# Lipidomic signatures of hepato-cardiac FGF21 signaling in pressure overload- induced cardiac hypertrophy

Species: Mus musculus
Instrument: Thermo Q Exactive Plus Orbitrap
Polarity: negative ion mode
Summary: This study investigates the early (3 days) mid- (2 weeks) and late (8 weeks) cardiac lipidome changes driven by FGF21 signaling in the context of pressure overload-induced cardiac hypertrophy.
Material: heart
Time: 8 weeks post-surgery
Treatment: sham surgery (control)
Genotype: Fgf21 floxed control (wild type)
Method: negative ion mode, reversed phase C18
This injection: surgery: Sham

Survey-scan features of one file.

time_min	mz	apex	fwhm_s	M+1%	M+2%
2.79	311.1638	1.8e5	8	-	-
2.79	217.8533	1.7e5	7	-	-
2.79	227.9066	1.7e5	52	-	-
2.79	170.8320	1.6e5	6	-	-
2.79	859.5886	1.6e5	6	67	-
2.79	340.2036	1.6e5	15	-	-
2.79	162.8872	1.5e5	6	-	-
2.79	182.9183	1.3e5	7	-	-
2.79	151.8884	1.3e5	5	-	-
2.79	243.9529	1.3e5	6	-	-
2.79	293.1796	1.3e5	6	-	-
2.79	226.9086	1.3e5	9	-	-
2.79	168.8350	1.2e5	6	-	-
2.79	236.8414	1.2e5	97	-	-
2.79	314.8658	9.4e4	9	-	-
2.79	279.1637	9.0e4	9	-	-
2.79	297.1466	8.7e4	10	-	-
2.79	722.5996	8.3e4	6	-	-
2.79	214.8586	8.2e4	8	-	-
2.79	313.1650	7.2e4	9	-	-
2.79	172.8291	7.2e4	7	-	-
2.79	160.8876	6.5e4	8	-	-
2.79	275.8958	6.4e4	9	-	-
2.79	196.8780	6.4e4	9	-	-
2.79	156.8969	6.0e4	8	-	-
2.79	324.8946	5.9e4	16	-	-
2.82	240.9111	3.8e5	7	-	-
2.82	197.8513	2.7e5	7	-	-
2.82	177.9074	2.7e5	6	-	-
2.82	312.1725	2.3e5	13	-	-
2.82	164.8879	2.1e5	7	-	-
2.82	341.8847	1.8e5	13	-	-
2.82	197.8557	1.7e5	9	-	-
2.82	190.8583	1.4e5	10	-	-
2.82	161.8882	1.3e5	8	-	-
2.82	256.9062	1.2e5	6	-	-
2.82	342.8555	1.2e5	14	-	-
2.82	192.8554	1.1e5	8	-	-
2.82	298.1565	1.0e5	21	-	-
2.82	163.8885	8.7e4	7	-	-
2.82	209.8220	8.3e4	11	-	-
2.82	166.8900	8.3e4	7	-	-
2.82	725.6418	8.2e4	7	63	-
2.82	201.8486	7.3e4	5	-	-
2.82	185.8631	7.0e4	6	-	-
2.82	309.1746	6.7e4	16	-	-
2.84	353.2010	5.9e4	135	-	-
2.87	176.8583	6.9e4	14	-	-
2.90	210.8478	7.3e4	7	-	-
2.94	218.8772	1.1e5	3	-	-
2.95	337.8560	7.4e4	122	-	-
2.99	176.8580	8.0e4	3	-	-
3.00	205.8770	1.2e5	116	-	-
3.00	218.8773	1.2e5	6	-	-
3.02	492.3464	3.2e5	5	28	-
3.02	178.8577	1.6e5	16	-	-
3.03	210.8479	8.0e4	8	-	-
3.10	508.3562	7.8e4	15	39	-
3.10	494.3621	6.3e4	5	-	-
3.11	839.4875	2.9e5	4	55	14
3.12	161.8928	3.1e5	7	-	-
3.12	158.0810	3.0e5	13	-	-
3.14	218.8773	1.3e5	26	-	-
3.19	815.4880	1.5e5	5	45	-
3.19	206.9719	1.1e5	45	-	-
3.20	178.9767	9.7e4	40	-	-
3.21	210.8479	8.4e4	11	-	-
3.21	176.8583	7.0e4	9	-	-
3.27	178.8577	1.5e5	16	-	-
3.33	882.5515	1.9e5	9	45	-
3.33	176.8583	8.5e4	14	-	-
3.33	246.8948	6.4e4	22	-	-
3.34	161.8928	3.5e5	11	-	-
3.34	791.4878	1.2e5	4	46	-
3.36	209.8798	8.5e4	112	-	-
3.37	158.0810	3.4e5	33	-	-
3.37	173.8812	1.1e5	87	-	-
3.37	861.5931	6.0e4	8	-	-
3.39	219.8747	1.9e5	102	-	-
3.39	624.4250	1.5e5	6	50	-
3.40	247.8921	1.7e5	87	-	-
3.44	767.4876	8.3e4	3	46	-
3.44	210.8478	7.6e4	4	-	-
3.44	180.8549	6.2e4	106	-	-
3.45	794.4986	7.0e4	8	-	-
3.47	407.2479	2.5e5	4	-	-
3.47	201.8790	1.1e5	122	-	-
3.47	224.8706	7.5e4	74	-	-
3.48	161.8928	3.5e5	9	-	-
3.48	791.4874	6.9e4	5	-	-
3.50	178.8577	1.7e5	11	-	-
3.52	218.8772	1.3e5	6	-	-
3.52	293.1796	5.8e4	6	-	-
3.54	222.8737	7.7e4	76	-	-
3.54	228.9050	6.8e4	19	-	-
3.56	177.8589	1.7e5	188	-	-
3.56	176.8582	9.5e4	5	-	-
3.61	325.1809	1.2e5	63	-	-
3.61	633.4382	5.7e4	4	-	-
3.62	455.1463	1.0e5	4	-	-
3.62	615.1021	9.9e4	4	-	-
3.62	463.1468	6.7e4	4	-	-
3.64	399.1849	2.8e5	4	-	-
3.64	461.1446	2.0e5	4	-	-
3.64	746.6144	1.4e5	59	-	-
3.64	458.1452	1.1e5	4	-	-
3.64	459.1438	9.9e4	4	-	-
3.64	176.8583	7.7e4	9	-	-
3.64	210.8478	7.2e4	9	-	-
3.65	172.0968	3.4e5	103	-	-
3.65	859.5885	2.3e5	8	69	-
3.65	178.8577	1.5e5	7	-	-
3.68	870.5304	1.3e5	6	61	-
3.68	604.4624	6.6e4	3	-	-
3.69	212.9973	5.8e4	10	-	-
3.72	218.8772	1.2e5	8	-	-
3.73	206.8783	7.7e4	95	-	-
3.74	178.8577	1.6e5	23	-	-
3.74	580.3399	8.0e4	3	-	-
3.74	366.8072	7.2e4	42	-	-
3.74	339.7882	5.9e4	30	-	-
3.76	176.8582	6.9e4	5	-	-
3.77	180.8585	2.4e5	189	-	-
3.79	164.8943	3.8e5	57	-	-
3.79	161.8928	3.4e5	17	-	-
3.81	244.8290	6.8e4	88	-	-
3.83	161.8928	3.8e5	7	-	-
3.84	793.5035	3.4e5	5	53	11
3.84	207.8777	1.8e5	114	-	-
3.84	176.8583	7.7e4	9	-	-
3.85	209.8491	1.0e5	165	-	-
3.85	298.8674	8.1e4	176	-	-
3.85	306.8681	7.1e4	25	-	-
3.85	219.8322	6.1e4	85	-	-
3.86	867.5194	3.0e5	4	52	16
3.86	218.8773	1.4e5	11	-	-
3.86	662.4647	7.4e4	3	-	-
3.88	843.5190	2.2e5	5	44	-
3.88	854.4991	1.1e5	5	58	-
3.88	245.8159	1.1e5	61	-	-
3.88	782.4774	9.7e4	5	58	-
3.88	239.8172	6.0e4	69	-	-
3.89	303.8665	6.5e4	100	-	-
3.90	819.5194	2.2e5	5	49	-
3.91	905.5195	6.9e4	5	-	-
3.92	346.1777	8.5e4	4	-	-
3.94	241.8252	9.6e4	122	-	-
3.94	564.3449	9.5e4	4	-	-
3.95	247.8237	1.3e5	122	-	-
3.96	880.5147	2.4e5	6	49	-
3.96	764.4669	9.6e4	4	-	-
3.97	161.8928	3.4e5	5	-	-
4.00	176.8583	6.4e4	4	-	-
4.02	161.8928	3.7e5	9	-	-
4.02	846.5300	2.5e5	6	47	-
4.02	179.8591	1.0e5	182	-	-
4.03	174.8598	1.7e5	175	-	-
4.03	301.8663	9.6e4	114	-	-
4.04	218.8772	1.4e5	10	-	-
4.04	203.8774	8.2e4	96	-	-
4.08	204.8781	1.2e5	112	-	-
4.08	182.8606	1.1e5	114	-	-
4.08	176.8583	7.5e4	5	-	-
4.10	830.4989	8.9e4	9	59	-
4.13	910.5830	1.2e5	4	60	-
4.13	218.8772	1.2e5	8	-	-
4.14	881.5196	2.1e5	5	53	-
4.14	869.5350	1.0e5	4	55	-
4.14	855.5038	9.2e4	4	-	-
4.16	158.0810	3.2e5	31	-	-
4.16	210.8478	9.0e4	10	-	-
4.17	176.8582	6.7e4	3	-	-
4.18	856.5144	9.0e4	9	-	-
4.19	817.5038	1.2e5	5	62	-
4.21	375.8386	6.4e4	10	-	-
4.22	212.9973	6.3e4	15	-	-
4.23	176.8581	6.1e4	4	-	-
4.25	161.8928	3.4e5	10	-	-
4.25	338.8580	2.5e5	124	-	-
4.25	332.8560	2.1e5	123	-	-
4.25	795.5193	7.5e4	6	-	-
4.26	857.5193	2.7e5	5	44	-
4.26	293.1795	6.4e4	22	-	-
4.30	304.8660	1.3e5	121	-	-
4.31	822.5301	2.9e5	6	43	13
4.34	176.8583	8.1e4	6	-	-
4.34	300.8656	6.8e4	108	-	-
4.35	330.8576	3.4e5	123	-	-
4.35	302.8653	1.0e5	99	-	-
4.35	210.8479	8.9e4	39	-	-
4.35	761.5457	6.2e4	4	-	-
4.35	832.5148	5.8e4	6	-	-
4.36	652.4567	1.7e5	7	36	-
4.36	218.8772	1.3e5	19	-	-
4.36	241.8296	5.9e4	86	-	-
4.37	171.8842	2.3e5	25	-	-
4.40	178.8575	1.2e5	7	-	-
4.41	325.1808	1.3e5	35	-	-
4.41	359.8461	8.7e4	37	-	-
4.41	1036.5392	6.7e4	6	59	-
4.42	212.9101	1.2e5	88	-	-
4.42	1071.4913	8.5e4	6	53	-
4.42	939.5518	8.4e4	6	56	-
4.42	183.8551	7.6e4	14	-	-
4.42	933.4231	7.0e4	5	59	-
4.43	798.5299	1.5e5	12	54	-
4.43	860.5461	1.1e5	6	41	-
4.43	202.9929	8.6e4	22	-	-
4.45	215.8453	7.6e4	26	-	-
4.45	243.9529	7.6e4	38	-	-
4.46	743.4881	8.0e4	10	-	-
4.46	245.0041	6.1e4	22	-	-
4.47	376.8361	9.5e4	43	-	-
4.49	898.5618	3.0e5	6	59	20
4.49	212.9973	6.2e4	21	-	-
4.49	176.8581	5.9e4	6	-	-
4.49	293.1795	5.9e4	15	-	-
4.53	246.8949	6.1e4	13	-	-
4.54	335.8567	2.6e5	126	-	-
4.54	178.8576	1.4e5	5	-	-
4.54	874.5619	1.4e5	8	65	-
4.54	795.5192	9.6e4	6	59	-
4.54	834.5303	8.0e4	6	51	-
4.55	326.1882	2.2e5	37	-	-
4.55	176.8580	6.3e4	5	-	-
4.55	409.3121	6.2e4	3	-	-
4.55	825.5394	5.8e4	3	-	-
4.61	769.5033	2.9e5	6	47	-
4.61	218.8773	1.3e5	18	-	-
4.61	856.5507	1.2e5	6	45	-
4.61	249.8258	6.9e4	107	-	-
4.63	164.8943	3.7e5	30	-	-
4.63	176.8583	6.6e4	16	-	-
4.63	821.5348	6.0e4	6	-	-
4.66	509.0242	6.0e4	13	-	-
4.68	907.5355	2.8e5	6	59	-
4.69	772.4938	8.3e4	5	-	-
4.69	804.4985	6.0e4	7	-	-
4.71	353.0246	7.6e4	86	-	-
4.71	840.6221	7.1e4	6	-	-
4.72	749.5458	1.1e5	5	30	-
4.75	860.5464	1.8e5	7	45	-
4.75	806.4986	1.8e5	9	66	-
4.78	962.5229	6.4e4	11	-	-
4.78	996.4767	6.1e4	10	-	-
4.79	997.4763	1.1e5	10	42	-
4.79	858.5658	8.7e4	11	-	-
4.79	786.5094	8.5e4	5	-	-
4.79	788.5243	7.1e4	13	59	-
4.82	908.5824	1.8e5	7	52	21
4.82	230.9877	5.8e4	26	-	-
4.83	734.4777	1.3e5	5	36	-
4.83	421.0118	6.7e4	8	-	-
4.83	916.5725	6.2e4	6	-	-
4.83	349.0133	6.0e4	12	-	-
4.86	832.5148	2.7e5	5	-	-
4.86	798.5299	1.9e5	5	60	-
4.88	367.0204	6.3e4	28	-	-
4.88	815.5624	5.9e4	14	-	-
4.90	218.1292	7.6e4	71	-	-
4.91	473.2828	2.2e5	13	-	-
4.91	736.4933	1.2e5	7	59	-
4.91	943.5520	1.1e5	10	-	-
4.91	279.1715	9.4e4	6	-	-
4.91	207.0042	6.5e4	56	-	-
4.91	257.0050	6.2e4	102	-	-
4.91	491.0342	6.1e4	14	-	-
4.92	159.8837	3.5e5	148	-	-
4.92	1023.4912	3.2e5	13	76	36
4.92	529.0309	8.5e4	10	-	-
4.92	423.0083	6.7e4	33	-	-
4.92	597.0555	6.4e4	39	-	-
4.92	340.8599	6.4e4	12	-	-
4.92	539.0346	6.3e4	10	-	-
4.92	253.1193	6.2e4	19	-	-
4.92	577.0317	6.0e4	39	-	-
4.94	828.5191	2.3e5	7	43	-
4.94	815.5212	8.1e4	5	72	-
4.94	163.8884	7.0e4	37	-	-
4.94	537.0176	6.2e4	4	-	-
4.94	268.9856	6.2e4	54	-	-
4.94	625.0499	6.0e4	67	-	-
4.94	331.0224	6.0e4	12	-	-
4.94	375.0089	5.9e4	4	-	-
4.95	988.5383	3.4e5	11	70	29
4.95	864.5328	2.3e5	10	48	31
4.95	725.6421	2.0e5	10	45	-
4.95	942.5484	1.7e5	12	-	-
4.95	233.9303	1.2e5	20	-	-
4.95	383.0155	1.2e5	8	-	-
4.95	701.5846	9.9e4	11	-	-
4.95	241.0102	9.8e4	41	-	-
4.95	226.9942	9.3e4	40	-	-
4.95	305.0230	8.7e4	12	-	-
4.95	232.9295	8.5e4	16	-	-
4.95	154.9913	8.3e4	20	-	-
4.95	267.0065	7.9e4	51	-	-
4.95	192.9279	7.0e4	24	-	-
4.95	535.0218	6.9e4	16	-	-
4.95	451.0392	6.3e4	38	-	-
4.95	429.0370	6.2e4	30	-	-
4.95	431.0328	6.1e4	17	-	-
4.95	369.0363	5.7e4	36	-	-
4.95	633.0373	5.7e4	32	-	-
4.97	891.5509	3.3e5	10	50	-
4.97	790.5036	1.2e5	7	80	-
4.97	479.0340	8.8e4	10	-	-
4.97	559.0211	7.5e4	27	-	-
4.97	593.0435	6.9e4	50	-	-
4.97	515.0152	6.8e4	15	-	-
4.97	659.0355	6.5e4	37	-	-
4.97	615.0462	6.3e4	60	-	-
4.97	206.9878	6.1e4	76	-	-
4.97	607.0593	6.1e4	19	-	-
4.97	531.0266	5.9e4	22	-	-
4.97	234.9831	5.8e4	14	-	-
4.97	343.0027	5.8e4	13	-	-
4.98	203.9401	3.1e5	20	-	-
4.98	1022.4924	2.2e5	13	-	-
4.98	355.0201	1.4e5	54	-	-
4.98	551.0334	7.0e4	77	-	-
4.98	284.9969	6.9e4	56	-	-
4.98	261.0156	6.8e4	18	-	-
4.98	258.0075	6.8e4	7	-	-
4.98	332.9984	6.4e4	31	-	-
4.98	687.0668	6.3e4	16	-	-
4.98	589.0315	6.2e4	12	-	-
4.98	679.0585	6.0e4	14	-	-
5.00	487.0206	9.7e4	61	-	-
5.00	273.0168	9.7e4	64	-	-
5.00	455.0142	7.9e4	14	-	-
5.00	583.0400	7.5e4	24	-	-
5.00	182.9864	7.5e4	58	-	-
5.00	163.9123	7.3e4	19	-	-
5.00	255.0260	7.2e4	16	-	-
5.00	207.0066	6.8e4	7	-	-
5.00	431.0160	6.8e4	76	-	-
5.00	289.0117	6.8e4	58	-	-
5.00	319.0024	6.6e4	76	-	-
5.00	313.0121	6.4e4	42	-	-
5.00	385.0311	6.2e4	29	-	-
5.01	212.9973	9.8e4	18	-	-
5.01	234.9995	9.3e4	30	-	-
5.01	341.8578	8.9e4	26	-	-
5.01	742.6323	8.7e4	20	-	-
5.01	397.0310	7.4e4	55	-	-
5.01	474.2863	7.2e4	11	-	-
5.01	223.0193	6.7e4	26	-	-
5.01	269.0022	6.4e4	23	-	-
5.01	423.0085	6.4e4	10	-	-
5.01	599.0347	6.1e4	20	-	-
5.02	356.9995	9.0e4	20	-	-
5.02	497.0247	8.3e4	19	-	-
5.02	909.4224	7.7e4	4	-	-
5.02	661.0317	6.7e4	20	-	-
5.02	194.9877	6.3e4	95	-	-
5.03	154.9729	8.3e4	12	-	-
5.03	511.0399	7.3e4	51	-	-
5.03	385.0114	6.9e4	13	-	-
5.03	363.0092	6.0e4	11	-	-
5.04	162.9976	9.2e4	15	-	-
5.04	245.0041	8.1e4	48	-	-
5.04	228.9053	8.0e4	12	-	-
5.04	230.9878	6.3e4	11	-	-
5.04	826.5524	6.2e4	11	-	-
5.04	547.0584	6.0e4	10	-	-
5.05	774.5297	3.2e5	7	53	14
5.05	909.5512	8.6e4	7	62	-
5.05	806.5356	7.7e4	14	73	-
5.10	836.5249	3.0e5	5	58	16
5.10	183.9162	1.5e5	10	-	-
5.10	259.9009	6.2e4	8	-	-
5.12	243.9057	1.6e5	12	-	-
5.12	240.9111	7.5e4	15	-	-
5.12	816.5197	6.6e4	12	-	-
5.13	226.9087	1.0e5	10	-	-
5.13	182.9183	8.2e4	10	-	-
5.14	227.9066	1.1e5	10	-	-
5.14	828.5195	7.2e4	7	53	-
5.14	719.4879	7.1e4	10	-	-
5.16	200.8504	1.1e5	11	-	-
5.16	178.8572	9.7e4	16	-	-
5.16	156.0654	7.8e4	71	-	-
5.16	818.5138	6.3e4	3	-	-
5.17	765.5769	1.9e5	5	37	-
5.17	895.5353	1.1e5	5	64	-
5.17	291.0074	1.0e5	47	-	-
5.17	853.5351	9.4e4	4	-	-
5.17	359.8461	8.8e4	10	-	-
5.17	230.9877	7.8e4	9	-	-
5.17	950.5231	7.0e4	4	-	-
5.17	776.5238	6.4e4	5	-	-
5.19	198.9034	1.9e5	9	-	-
5.19	217.8776	1.3e5	10	-	-
5.19	212.9101	1.3e5	13	-	-
5.19	878.5928	1.1e5	5	49	-
5.19	840.6223	1.0e5	48	-	-
5.19	808.5148	8.4e4	8	-	-
5.19	309.1745	7.4e4	30	-	-
5.19	365.0247	7.3e4	73	-	-
